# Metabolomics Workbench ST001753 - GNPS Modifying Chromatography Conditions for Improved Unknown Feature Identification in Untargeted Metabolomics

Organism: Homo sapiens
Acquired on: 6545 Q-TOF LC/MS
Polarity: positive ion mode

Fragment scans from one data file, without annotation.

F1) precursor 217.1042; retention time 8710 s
217.1058;100.0
80.0499;76.0
108.9654;73.3
155.8583;30.0
140.8721;26.0
107.8933;25.0
87.0419;21.8
86.0939;20.9
124.8922;20.0
168.8692;5.7
109.0121;3.0

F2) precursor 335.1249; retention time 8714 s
335.1258;100.0
111.0821;37.0
46.0650;34.4
115.0776;24.3
258.9901;22.7
288.9998;22.3
303.2286;19.7
317.1853;15.2
247.1302;10.8
256.8627;9.9
214.8716;6.6
260.1104;3.3
111.1290;1.3

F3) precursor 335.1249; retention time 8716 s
335.1227;100.0
258.9926;51.3
262.9587;29.0
307.2028;22.2
273.7917;13.5
228.9787;12.8
90.9769;10.7
285.2206;5.7
152.9545;5.4
91.0558;4.7
303.1364;4.3
117.9578;2.1
259.0571;2.0

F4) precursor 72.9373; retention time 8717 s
45.0342;100.0
55.9341;90.9
72.9368;79.8
56.0485;8.5
43.0174;6.2
57.8746;4.1
57.0338;3.0

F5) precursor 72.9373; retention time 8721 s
55.9348;100.0
72.9379;88.3
45.0341;74.0
42.0347;28.0
44.0503;27.3
43.0175;20.5
57.0562;14.3
56.0498;13.5
44.0135;9.7
43.0541;6.9
58.8795;2.3

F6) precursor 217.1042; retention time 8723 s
217.1039;100.0
80.9478;22.8
184.8602;21.4
72.9360;19.9
80.0576;15.8
156.8645;14.1
140.8740;14.1
127.8641;11.9
172.9891;10.8

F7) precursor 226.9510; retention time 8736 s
90.9761;100.0
72.9333;20.7
137.0069;19.2
167.0140;19.0
107.0482;17.1
191.0005;16.9
69.0683;15.3
197.0273;12.7
134.9931;11.1
55.0527;8.0
93.0681;7.6

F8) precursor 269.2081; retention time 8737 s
269.2056;100.0
209.0208;93.7
227.1376;53.0
64.9761;51.2
73.0397;48.3
237.1432;33.3
210.2217;17.8
132.8781;9.0
209.0587;7.2
209.0809;4.0

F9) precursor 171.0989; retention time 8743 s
73.0380;100.0
42.0416;49.3
139.0735;49.0
53.9474;24.9
139.1059;20.5
115.0729;15.3
94.9728;15.0
71.0504;10.8
97.9386;5.9
73.0785;3.7

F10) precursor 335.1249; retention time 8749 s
335.1241;100.0
46.0637;18.3
91.0543;11.1
228.9025;11.0
90.9727;9.9
287.0150;5.9
249.1456;4.3
303.2222;3.0

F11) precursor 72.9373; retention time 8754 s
44.0503;100.0
45.0342;75.3
72.9371;62.4
55.9337;31.7
42.0336;29.0
57.0539;26.1
43.0540;15.4
55.0542;13.8
43.0009;10.4
45.1713;5.7
45.1248;3.4
44.0748;3.0
44.3944;2.8

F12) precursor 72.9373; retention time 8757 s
45.0334;100.0
72.9365;96.0
43.0180;44.6
55.9341;26.8
71.0729;26.0
41.0390;24.5
42.0336;14.0
44.0485;10.7
56.0499;7.4
43.0395;6.3
45.3560;4.0

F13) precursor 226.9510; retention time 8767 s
90.9759;100.0
167.0171;13.3
73.0382;10.7
137.0053;10.7
167.8576;10.5
174.9464;7.5
71.9287;7.0
195.1937;5.8
117.0510;5.0
64.9951;4.7
41.0382;4.0
95.0829;3.9
147.0107;3.7
55.0557;2.2

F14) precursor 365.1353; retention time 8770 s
43.0169;100.0
212.1098;97.4
126.0490;93.4
90.9765;92.9
240.2274;59.1
64.9747;49.4
95.0831;45.9
262.2173;41.6
227.9033;18.5
321.8589;17.0
185.0417;10.3
301.9017;9.4
287.1253;8.0

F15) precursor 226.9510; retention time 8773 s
90.9761;100.0
197.0254;25.0
167.0189;14.3
171.8539;7.7
151.0730;5.2
82.0718;4.9
86.0592;4.6
91.0160;4.2
98.9342;3.9

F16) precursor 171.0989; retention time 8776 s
52.9405;100.0
98.9592;42.0
97.9346;39.4
81.0707;39.4
144.0473;30.3
53.9467;29.6
69.0678;20.4
79.9482;12.4
61.0384;8.2
93.9652;5.4

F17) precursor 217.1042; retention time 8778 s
156.8663;100.0
142.9072;83.5
172.9847;62.9
84.9365;57.5
90.0398;47.2
140.8710;37.9
145.0466;37.5
51.9389;23.5
125.8621;21.1
80.9463;17.2
173.0583;13.7
143.9131;5.0
173.0204;4.5
156.9206;4.1
102.0503;3.3
90.0630;2.9

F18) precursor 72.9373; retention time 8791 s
72.9368;100.0
44.0501;76.8
45.0334;40.1
43.0193;36.5
55.9349;35.3
43.0361;15.6
45.0615;2.7
44.0803;1.7

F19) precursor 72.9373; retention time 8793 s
55.9348;100.0
72.9366;54.5
44.0502;38.7
57.0531;29.7
44.9961;6.5
58.0656;6.0
43.0178;5.0
45.0334;4.8

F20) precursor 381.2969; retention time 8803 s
381.2966;100.0
59.0486;49.5
109.0644;48.4
80.9508;44.0
119.9232;35.9
210.8461;21.0
339.1310;19.1
61.0390;13.2
313.9840;12.6
292.1111;8.2
182.9113;4.9
290.7505;4.7
59.0744;4.5
109.1023;2.9
210.8784;2.7
80.9779;2.5

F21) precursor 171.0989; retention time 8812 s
115.0529;100.0
96.9367;92.7
55.0530;64.1
78.9500;59.2
142.0763;55.2
171.0977;45.2
53.9466;44.9
41.0375;40.2
69.0654;39.7
109.8996;18.7
46.0639;12.6
142.1090;4.5
55.0809;3.5

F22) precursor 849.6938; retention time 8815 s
849.6917;100.0
551.4980;12.9
186.2194;7.6
577.5145;7.0
573.4922;3.4
499.7776;3.2
782.5611;2.6
549.4899;2.4
593.4420;2.4
577.8622;2.4
781.5678;1.6
431.3113;1.1
551.9336;0.8
371.1502;0.7
621.4788;0.5
552.3571;0.5

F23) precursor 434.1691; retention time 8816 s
237.0776;100.0
385.1079;11.1
238.0783;10.6
163.0584;7.4
90.9740;6.6
71.0837;4.7
281.0490;3.9
207.8762;3.6
415.8302;3.6
403.1420;2.9
339.8292;2.7
402.7912;2.1

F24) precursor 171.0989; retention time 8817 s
53.9496;100.0
109.0662;73.9
93.0684;63.3
94.9787;45.9
55.0543;39.9
96.9393;32.5
97.9414;32.2
92.9643;28.1
53.9393;21.1
98.9588;18.8
68.9417;15.3
72.9360;12.3
93.9659;9.3
53.9753;6.8
93.1042;3.0

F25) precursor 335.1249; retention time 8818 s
335.1201;100.0
99.0786;49.6
275.2005;26.4
305.0322;11.2
303.2272;8.0
85.0972;1.4

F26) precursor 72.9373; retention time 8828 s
55.9347;100.0
72.9371;70.0
44.0493;58.4
45.0333;24.2
46.0643;24.2
43.0169;9.8
55.9624;2.2

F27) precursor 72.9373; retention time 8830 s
72.9366;100.0
55.9343;64.6
43.0185;51.6
41.0387;40.9
45.0331;26.0
56.0502;19.9
55.0532;14.6
58.0393;13.1
41.0260;12.9
57.0339;8.4
58.0282;7.9
44.0122;6.3
44.0491;3.4
43.1127;2.4
45.1261;2.1
45.1663;1.7
41.0619;1.5
45.1032;1.5

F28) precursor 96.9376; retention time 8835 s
67.0410;100.0
67.0538;90.7
64.9769;39.6
68.9815;20.6
54.0510;3.3
67.0852;2.9

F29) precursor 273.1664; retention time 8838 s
273.1655;100.0
164.8722;29.2
164.9041;13.1
165.8725;8.1
67.9338;8.0
84.9363;7.6
120.8837;7.5
169.0809;7.2
242.1073;5.6
215.1010;5.0
215.9851;3.0
85.9421;2.0
164.9634;1.2
169.1083;0.9

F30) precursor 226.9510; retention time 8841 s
90.9754;100.0
167.0182;15.7
139.0744;13.4
167.8605;11.1
137.0073;10.0
166.8617;4.5
64.9766;3.5
121.0980;3.2
